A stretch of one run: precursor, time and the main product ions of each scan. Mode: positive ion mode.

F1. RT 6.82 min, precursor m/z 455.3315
[(137.127,54), (165.901,44), (171.078,46), (223.203,47), (241.138,42), (252.171,56), (265.144,47), (277.076,59), (279.154,66), (297.101,63), (297.269,50), (352.682,52), (355.285,46), (364.057,54), (371.154,59), (372.164,56), (373.155,46), (385.166,54), (386.237,51), (387.188,58), (400.216,67), (416.204,51), (441.325,59), (452.784,52), (453.292,229), (453.372,43), (453.797,128), (455.334,999)]

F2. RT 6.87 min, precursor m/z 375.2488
[(101.936,43), (121.098,61), (135.114,49), (153.153,43), (159.969,49), (185.989,28), (209.201,42), (231.906,69), (235.152,72), (243.083,45), (268.186,47), (288.769,47), (294.753,36), (295.341,36), (303.173,45), (311.225,58), (317.712,59), (319.285,28), (326.719,43), (337.239,50), (337.985,48), (343.127,49), (368.098,50), (372.335,56), (373.344,85), (373.386,44), (373.748,36), (375.249,999)]

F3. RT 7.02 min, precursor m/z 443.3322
[(89.060,25), (105.940,25), (142.987,22), (165.166,26), (237.100,35), (237.962,22), (275.088,25), (281.239,22), (302.876,23), (303.954,25), (310.278,25), (312.184,33), (328.975,30), (351.264,25), (361.767,29), (368.235,24), (385.182,30), (386.116,33), (400.324,27), (401.148,26), (425.321,23), (431.178,23), (436.809,23), (440.899,27), (441.320,36), (441.354,32), (441.396,32), (443.334,999)]

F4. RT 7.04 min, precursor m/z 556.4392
[(117.091,84), (133.084,246), (135.107,81), (145.102,75), (169.194,82), (175.101,75), (177.109,220), (178.116,79), (179.124,90), (195.099,90), (197.186,152), (201.088,92), (201.170,75), (257.246,154), (301.277,211), (309.192,73), (310.195,95), (336.206,73), (355.233,81), (371.231,191), (396.344,95), (453.281,82), (460.996,75), (496.385,77), (539.415,999), (539.482,86), (540.418,383), (556.441,684)]

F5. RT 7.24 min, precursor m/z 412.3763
[(141.994,49), (175.150,57), (183.775,50), (209.111,57), (220.067,59), (225.163,51), (231.182,57), (232.182,50), (271.079,53), (273.256,66), (277.135,66), (287.232,54), (299.194,54), (311.294,483), (312.295,69), (313.294,62), (325.773,57), (345.235,55), (369.355,65), (376.017,82), (392.382,49), (395.289,47), (402.980,47), (406.459,75), (409.764,58), (410.268,57), (410.401,59), (412.376,999)]

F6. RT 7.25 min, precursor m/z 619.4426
[(111.011,86), (186.924,57), (240.242,57), (242.125,64), (248.067,64), (248.289,57), (248.904,68), (285.166,84), (294.124,67), (307.186,79), (311.235,61), (321.223,55), (323.156,64), (349.252,64), (365.136,83), (366.137,60), (381.246,55), (385.130,58), (400.247,79), (419.336,55), (428.318,63), (447.370,54), (504.348,61), (508.617,67), (533.301,54), (551.387,60), (599.503,80), (619.438,999)]

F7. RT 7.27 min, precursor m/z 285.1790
[(108.091,280), (134.141,54), (139.148,140), (169.118,230), (183.228,127), (195.115,167), (211.796,27), (217.938,118), (243.104,221), (272.243,203), (285.177,999)]

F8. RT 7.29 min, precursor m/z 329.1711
[(107.903,138), (157.132,214), (162.073,153), (169.844,199), (217.084,184), (258.942,173), (259.090,219), (260.093,143), (277.095,163), (311.182,138), (311.277,178), (311.312,158), (327.197,61), (327.229,158), (329.171,999)]

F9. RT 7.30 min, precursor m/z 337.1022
[(108.964,95), (179.089,203), (200.036,89), (262.787,55), (289.168,138), (294.213,86), (295.228,169), (296.217,80), (298.296,65), (298.915,65), (321.234,123), (334.332,61), (335.158,120), (335.187,80), (335.217,80), (335.253,132), (337.101,999)]

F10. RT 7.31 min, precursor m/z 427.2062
[(142.937,98), (144.934,76), (220.032,61), (276.228,87), (281.904,66), (304.982,59), (305.277,54), (308.003,63), (311.286,80), (312.279,56), (319.140,56), (328.274,59), (347.331,54), (355.202,56), (357.276,56), (361.233,75), (369.305,58), (380.279,59), (384.209,53), (405.750,58), (408.388,63), (424.082,85), (424.250,75), (424.393,59), (425.212,75), (425.294,56), (425.320,107), (427.210,999)]

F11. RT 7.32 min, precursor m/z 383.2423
[(107.069,999), (139.113,401), (187.027,299), (187.910,117), (189.025,394), (199.154,357), (209.103,299), (214.074,255), (255.177,277), (273.185,314), (273.713,299), (279.047,328), (281.182,262), (289.252,226), (303.289,656), (305.294,306), (309.240,284), (325.270,284), (338.329,284), (344.655,211), (349.267,270), (359.009,182), (359.227,248), (361.044,241), (381.106,284), (381.276,284), (381.386,248), (383.242,219)]

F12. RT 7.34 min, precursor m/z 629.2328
[(75.892,58), (103.063,63), (105.031,67), (107.053,74), (125.073,62), (164.081,59), (229.159,63), (247.103,67), (255.218,51), (261.110,49), (265.209,53), (298.180,52), (303.167,49), (329.235,69), (333.256,67), (351.256,49), (366.252,47), (374.164,58), (404.276,51), (437.333,74), (438.328,55), (469.297,53), (533.477,65), (556.114,67), (559.131,55), (560.341,65), (605.058,65), (629.232,999)]

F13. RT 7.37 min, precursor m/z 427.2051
[(186.104,111), (209.150,111), (226.058,105), (229.220,138), (230.219,120), (242.860,156), (265.255,105), (266.209,132), (277.209,159), (285.061,102), (285.176,105), (291.730,120), (311.292,147), (357.176,144), (360.210,111), (366.234,96), (375.039,87), (376.447,108), (377.239,87), (385.142,213), (386.136,81), (387.181,168), (410.096,93), (424.261,132), (425.217,294), (425.283,81), (425.375,105), (427.210,999)]

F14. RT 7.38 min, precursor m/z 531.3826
[(119.087,27), (123.049,24), (125.059,25), (193.117,34), (216.144,23), (223.141,29), (224.114,27), (245.148,30), (269.737,25), (273.125,24), (284.984,34), (303.160,24), (304.228,27), (305.221,48), (313.223,25), (327.194,24), (351.231,24), (367.957,25), (370.232,28), (375.224,30), (399.262,25), (400.053,25), (432.767,26), (453.344,25), (528.389,67), (529.357,82), (529.421,46), (531.385,999)]

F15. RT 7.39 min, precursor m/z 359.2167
[(74.919,322), (138.122,655), (149.131,322), (163.074,588), (163.152,333), (179.191,633), (190.083,444), (191.108,422), (231.044,355), (263.246,333), (265.252,400), (285.162,455), (286.053,377), (288.908,311), (293.217,533), (319.229,422), (322.860,577), (333.183,333), (341.305,355), (343.153,500), (356.281,377), (357.149,322), (357.292,955), (357.371,278), (359.219,999)]

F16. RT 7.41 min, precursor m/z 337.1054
[(151.113,217), (191.948,184), (215.086,147), (221.061,78), (223.096,160), (223.146,115), (237.026,86), (253.089,98), (261.144,135), (269.130,205), (279.077,70), (283.239,131), (291.186,201), (305.817,61), (319.236,180), (332.805,94), (334.787,86), (335.167,151), (335.254,340), (337.106,999)]

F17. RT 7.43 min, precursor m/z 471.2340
[(119.083,70), (142.937,50), (142.961,56), (196.065,55), (196.121,55), (229.102,77), (233.154,80), (251.205,67), (256.189,70), (273.213,65), (311.256,83), (323.257,59), (334.317,61), (379.158,30), (380.683,76), (387.176,47), (387.827,38), (430.442,64), (440.527,36), (446.235,58), (451.218,62), (452.356,41), (453.326,70), (460.008,38), (469.292,58), (469.331,44), (469.480,58), (471.237,999)]

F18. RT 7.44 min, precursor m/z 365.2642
[(120.991,192), (177.211,296), (184.191,272), (186.921,216), (226.947,232), (237.155,344), (252.870,240), (256.262,336), (263.290,152), (282.208,447), (297.040,264), (312.793,376), (316.309,80), (324.345,312), (347.406,288), (363.294,296), (365.265,999)]

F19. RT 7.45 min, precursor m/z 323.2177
[(125.128,114), (130.893,91), (159.876,135), (189.170,111), (199.095,126), (215.799,47), (218.924,164), (219.870,91), (249.112,85), (257.730,100), (263.113,135), (266.790,50), (270.892,91), (270.977,152), (273.977,76), (275.207,141), (279.986,53), (285.299,88), (286.056,108), (289.260,141), (307.235,70), (307.273,91), (320.289,73), (320.895,94), (321.209,190), (321.238,103), (321.333,141), (323.218,999)]

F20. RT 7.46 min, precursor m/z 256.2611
[(112.994,63), (121.100,70), (139.139,21), (163.141,89), (168.142,91), (189.124,71), (198.887,36), (236.166,63), (237.229,65), (240.205,74), (248.293,73), (253.840,78), (256.264,999)]

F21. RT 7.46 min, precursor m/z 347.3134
[(135.079,609), (151.096,813), (152.106,999), (197.218,897), (327.262,660), (333.312,626), (344.386,711), (345.240,677)]

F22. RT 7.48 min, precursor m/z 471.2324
[(109.127,114), (142.936,97), (147.122,114), (151.067,92), (154.093,104), (166.086,111), (210.120,102), (222.977,68), (259.904,94), (263.200,104), (277.006,85), (279.220,73), (286.194,140), (307.186,92), (347.321,70), (358.225,70), (375.189,90), (381.312,65), (429.320,77), (449.373,94), (453.335,97), (453.365,109), (454.348,116), (457.915,65), (468.448,75), (469.265,82), (469.319,111), (471.232,999)]

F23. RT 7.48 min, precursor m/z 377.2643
[(188.082,176), (217.088,159), (231.071,120), (265.018,171), (267.232,137), (305.900,107), (356.258,193), (373.829,154), (375.245,154), (375.308,163), (377.267,999)]

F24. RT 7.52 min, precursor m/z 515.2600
[(107.006,28), (132.009,31), (144.934,27), (148.868,29), (188.063,28), (233.087,36), (237.075,28), (278.223,26), (297.132,37), (311.214,40), (338.365,28), (351.816,33), (353.236,30), (355.240,28), (391.281,29), (400.893,32), (411.305,34), (412.303,36), (421.181,30), (425.316,29), (428.203,28), (447.282,28), (482.323,34), (482.814,35), (512.949,40), (513.352,54), (513.388,28), (515.261,999)]

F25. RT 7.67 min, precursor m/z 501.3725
[(137.069,70), (171.894,101), (223.117,111), (226.950,141), (271.151,164), (304.246,104), (356.277,144), (362.919,87), (371.712,104), (377.235,107), (384.218,80), (391.753,90), (400.005,67), (409.350,148), (424.394,131), (441.325,137), (460.312,114), (462.146,97), (466.069,127), (467.243,154), (485.334,107), (498.382,111), (499.004,181), (499.164,127), (499.244,127), (499.319,101), (499.365,386), (501.377,999)]

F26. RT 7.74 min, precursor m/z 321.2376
[(117.088,26), (121.105,125), (128.833,117), (133.099,161), (135.181,70), (147.120,88), (211.015,91), (231.210,104), (241.193,114), (263.232,75), (277.215,88), (282.175,109), (319.186,153), (321.238,999)]

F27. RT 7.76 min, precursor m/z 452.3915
[(94.119,127), (113.127,148), (133.083,141), (134.096,188), (180.937,152), (199.078,138), (239.147,159), (247.168,163), (269.237,210), (303.304,199), (316.769,159), (328.275,130), (329.309,268), (380.054,166), (381.269,123), (384.709,130), (392.343,130), (399.289,152), (411.329,156), (413.399,145), (432.360,123), (435.308,138), (435.367,999), (436.361,275), (436.396,130), (436.410,188), (437.366,214), (449.326,127)]

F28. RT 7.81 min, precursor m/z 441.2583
[(133.095,99), (147.079,104), (175.109,117), (177.161,67), (265.252,89), (281.257,82), (289.295,74), (309.168,97), (314.232,71), (316.353,89), (325.272,74), (352.083,61), (371.241,87), (401.254,78), (409.299,67), (413.267,87), (420.427,71), (421.326,61), (423.395,87), (424.330,61), (436.486,61), (438.209,67), (438.380,82), (439.290,76), (439.305,69), (439.320,106), (439.502,84), (441.262,999)]

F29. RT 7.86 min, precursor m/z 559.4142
[(149.092,121), (221.230,168), (241.135,143), (245.239,212), (255.938,132), (263.249,132), (264.235,128), (282.288,187), (285.280,135), (289.169,187), (306.249,154), (326.302,139), (358.663,143), (359.153,157), (359.251,183), (401.257,135), (404.273,172), (435.359,176), (471.288,139), (501.391,124), (543.478,179), (556.337,132), (556.673,157), (557.002,220), (557.358,238), (557.500,135), (557.641,172), (559.414,999)]

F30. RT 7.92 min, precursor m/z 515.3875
[(171.044,131), (253.216,131), (256.195,118), (257.251,174), (258.251,108), (262.248,151), (277.208,135), (291.074,108), (292.148,112), (312.251,112), (313.282,138), (330.214,200), (335.250,118), (347.202,112), (363.978,92), (371.251,108), (379.282,118), (381.188,108), (389.259,125), (401.284,148), (415.275,105), (430.723,112), (465.682,102), (494.372,148), (501.768,105), (512.350,105), (513.355,312), (515.386,999)]

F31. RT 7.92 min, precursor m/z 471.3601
[(151.084,107), (193.091,83), (217.140,81), (220.741,86), (221.150,102), (257.222,109), (292.876,130), (294.288,116), (309.283,111), (310.874,127), (311.193,86), (332.733,100), (347.257,148), (353.307,121), (358.191,114), (365.258,104), (400.320,100), (405.028,93), (411.309,97), (430.240,97), (435.246,86), (438.357,130), (449.985,86), (468.340,83), (469.206,83), (469.300,127), (469.793,137), (471.364,999)]

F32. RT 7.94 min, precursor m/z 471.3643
[(133.103,34), (156.948,30), (181.117,31), (201.131,49), (213.120,36), (215.127,36), (239.262,41), (267.848,36), (301.063,45), (313.268,44), (339.333,36), (344.777,43), (367.350,41), (369.137,34), (381.752,45), (396.415,53), (401.304,37), (411.330,33), (429.345,39), (433.110,34), (440.281,42), (441.719,36), (451.346,33), (466.692,34), (467.350,37), (468.306,45), (469.319,97), (471.364,999)]

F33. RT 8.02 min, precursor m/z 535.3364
[(127.149,224), (145.058,191), (184.121,177), (208.870,154), (211.131,187), (221.141,215), (256.269,290), (279.184,233), (283.266,154), (299.304,247), (350.809,205), (357.130,205), (363.318,163), (451.105,173), (460.355,187), (467.828,229), (468.185,177), (476.295,327), (493.391,177), (497.276,159), (497.329,191), (521.378,173), (530.048,215), (532.340,360), (532.452,173), (533.302,173), (533.384,252), (535.342,999)]

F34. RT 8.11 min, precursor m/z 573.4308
[(85.051,54), (142.935,81), (183.870,52), (187.112,47), (217.122,41), (253.197,46), (313.279,51), (319.226,49), (319.329,42), (377.363,42), (380.272,40), (413.339,43), (493.426,41), (497.391,43), (507.353,41), (509.188,54), (509.817,41), (535.810,43), (541.362,42), (569.866,59), (570.368,47), (570.412,87), (570.461,46), (571.057,48), (571.364,85), (571.407,99), (571.744,46), (573.433,999)]

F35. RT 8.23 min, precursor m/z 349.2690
[(81.887,31), (109.091,92), (126.915,28), (140.077,46), (182.907,46), (187.003,41), (188.910,82), (201.037,49), (259.230,67), (266.965,76), (296.206,64), (321.929,100), (333.208,71), (345.764,44), (347.182,72), (347.234,48), (349.268,999)]

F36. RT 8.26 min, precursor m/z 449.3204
[(180.985,158), (212.234,186), (239.188,183), (248.195,158), (267.274,117), (315.226,121), (316.025,114), (344.921,69), (350.432,48), (373.097,62), (381.288,131), (381.973,52), (382.296,100), (382.724,38), (400.048,220), (403.263,124), (415.351,145), (430.367,155), (431.346,124), (440.113,124), (447.306,152), (447.328,152), (449.319,999)]

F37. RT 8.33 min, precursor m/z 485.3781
[(229.186,71), (281.109,113), (323.274,92), (342.198,35), (345.191,69), (349.073,96), (368.353,94), (385.224,67), (421.287,31), (428.709,94), (470.306,54), (480.469,79), (482.364,50), (482.482,79), (483.082,23), (483.228,92), (483.335,58), (483.381,106), (485.384,999)]

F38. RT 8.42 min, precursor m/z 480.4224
[(122.066,171), (176.846,262), (191.097,158), (216.794,158), (223.132,292), (239.142,779), (240.153,152), (243.167,201), (244.955,292), (270.306,268), (321.031,171), (337.762,219), (357.348,158), (358.353,225), (367.316,195), (373.341,256), (389.314,207), (395.267,201), (396.740,177), (397.256,165), (397.332,311), (398.176,299), (463.341,244), (463.397,999), (464.410,408), (477.134,152), (477.286,268), (478.318,183)]

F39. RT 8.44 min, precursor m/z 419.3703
[(120.958,247), (133.085,632), (145.942,209), (151.103,247), (177.108,158), (181.109,285), (195.119,449), (199.218,164), (216.923,215), (227.232,240), (229.238,253), (246.996,234), (259.237,152), (313.311,550), (332.874,164), (351.088,266), (353.038,158), (353.298,911), (353.331,291), (354.292,278), (377.440,38), (381.211,221), (417.289,266), (419.372,999)]

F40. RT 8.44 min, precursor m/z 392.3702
[(95.089,115), (133.088,148), (145.099,102), (149.128,135), (151.050,129), (151.095,458), (155.177,92), (203.026,99), (226.950,112), (256.747,63), (265.200,79), (280.012,99), (281.226,119), (299.225,105), (313.050,122), (313.314,109), (341.194,145), (345.236,96), (369.137,96), (374.969,46), (375.349,999), (376.347,300), (376.972,148), (377.320,165), (377.355,86), (388.078,109), (389.106,119), (390.320,69)]

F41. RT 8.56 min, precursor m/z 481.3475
[(107.082,101), (160.995,163), (177.116,155), (180.991,144), (182.085,167), (208.114,101), (215.901,163), (217.926,105), (233.099,89), (327.223,120), (338.911,93), (376.331,23), (383.761,105), (443.351,74), (459.223,105), (467.402,155), (474.143,78), (475.822,86), (477.938,62), (478.365,148), (479.322,198), (479.383,148), (481.352,999)]

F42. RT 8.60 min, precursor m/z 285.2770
[(101.096,446), (118.090,366), (122.108,294), (136.055,446), (153.163,339), (159.133,473), (163.147,384), (181.157,392), (187.175,419), (193.133,330), (202.870,392), (205.801,268), (215.194,294), (216.202,392), (233.209,294), (237.143,401), (240.922,161), (245.045,419), (245.154,366), (263.892,348), (268.265,339), (270.287,384), (283.157,999), (283.259,401), (285.280,758)]

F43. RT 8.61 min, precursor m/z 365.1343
[(87.069,94), (158.961,79), (174.038,27), (175.928,36), (179.967,61), (184.897,81), (226.950,140), (274.930,77), (284.896,81), (292.026,46), (313.001,69), (350.697,65), (363.166,40), (363.223,88), (363.280,50), (363.312,82), (365.136,999)]

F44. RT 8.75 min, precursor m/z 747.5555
[(114.874,47), (117.071,42), (143.004,47), (159.109,49), (200.944,45), (338.959,44), (362.179,102), (414.197,51), (451.240,52), (471.171,42), (472.913,51), (488.830,44), (492.300,42), (547.819,48), (555.428,46), (603.762,45), (628.343,45), (638.763,48), (643.995,53), (658.798,41), (682.310,53), (695.379,56), (736.186,40), (743.516,40), (744.536,88), (745.416,52), (745.522,41), (747.559,999)]

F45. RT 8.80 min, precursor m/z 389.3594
[(90.889,277), (113.134,393), (127.147,254), (129.048,191), (130.152,75), (139.146,294), (141.163,121), (149.023,999), (150.024,225), (153.062,202), (155.180,231), (167.030,427), (167.052,173), (197.222,144), (226.007,179), (255.271,294), (279.157,254), (280.143,64), (311.127,248), (313.302,502), (315.333,294), (347.296,162), (348.305,167), (349.294,208), (350.806,121), (355.263,364)]

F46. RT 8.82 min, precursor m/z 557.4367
[(133.081,68), (226.951,86), (229.181,52), (240.984,65), (255.212,51), (271.089,52), (352.025,68), (354.892,86), (393.297,59), (395.231,89), (489.385,59), (490.364,127), (491.381,70), (492.379,51), (517.354,72), (524.372,79), (536.059,52), (538.472,73), (542.391,68), (553.699,70), (553.891,80), (554.486,59), (554.856,143), (554.890,112), (555.395,54), (555.457,65), (555.551,54), (557.435,999)]

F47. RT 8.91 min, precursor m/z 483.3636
[(110.045,97), (195.127,84), (198.080,55), (216.050,88), (249.845,105), (308.905,78), (326.216,65), (330.146,126), (335.815,65), (340.261,73), (341.265,162), (375.247,78), (383.273,78), (383.283,145), (385.280,57), (385.924,59), (416.875,63), (432.303,75), (444.094,57), (450.332,65), (461.842,61), (465.356,65), (479.428,73), (480.573,115), (481.282,75), (481.350,199), (481.409,57), (483.365,999)]

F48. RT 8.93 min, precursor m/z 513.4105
[(164.145,101), (170.213,90), (189.990,106), (190.103,48), (201.170,99), (226.958,68), (260.161,108), (294.050,37), (294.941,81), (306.183,64), (306.880,99), (308.877,73), (311.064,101), (361.204,57), (378.895,75), (433.401,110), (442.866,77), (447.894,57), (465.112,114), (494.444,68), (507.447,55), (510.348,88), (510.847,26), (511.403,86), (513.412,999)]

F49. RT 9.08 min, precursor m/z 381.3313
[(164.921,28), (178.861,22), (184.894,28), (222.092,28), (226.953,28), (243.940,26), (248.243,21), (254.774,38), (262.317,23), (301.869,35), (322.674,39), (357.992,29), (361.128,25), (365.111,32), (368.091,37), (372.880,18), (375.895,38), (378.365,27), (379.151,20), (379.186,18), (381.334,999)]

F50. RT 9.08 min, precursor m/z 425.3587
[(123.119,58), (169.095,49), (184.873,30), (191.174,46), (233.233,63), (238.263,36), (241.785,44), (242.286,57), (249.851,55), (252.861,37), (269.179,31), (286.956,47), (287.270,44), (291.217,44), (309.278,45), (316.982,43), (342.026,50), (349.282,40), (357.145,39), (379.124,28), (393.871,56), (397.093,54), (409.375,37), (421.341,55), (423.194,46), (423.243,44), (423.353,66), (425.358,999)]

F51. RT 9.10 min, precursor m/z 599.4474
[(185.133,65), (226.960,72), (252.881,42), (274.162,49), (356.258,49), (362.927,56), (382.796,48), (391.233,41), (394.899,52), (430.918,49), (434.330,72), (469.389,69), (482.961,56), (485.839,45), (486.493,49), (488.862,44), (499.903,50), (530.466,56), (554.731,49), (562.379,50), (574.847,56), (595.696,44), (596.452,101), (596.516,67), (597.378,54), (597.490,48), (597.894,78), (599.451,999)]

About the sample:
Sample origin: Homo sapiens
Acquired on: maXis
Study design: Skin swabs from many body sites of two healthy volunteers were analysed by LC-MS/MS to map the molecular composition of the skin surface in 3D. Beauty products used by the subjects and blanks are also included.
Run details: clinical group: healthy; material: skin swab; extract: ethanol-water (1:1); method: electrospray ionization (positive), C18 reverse phase, maXis Impact
Project: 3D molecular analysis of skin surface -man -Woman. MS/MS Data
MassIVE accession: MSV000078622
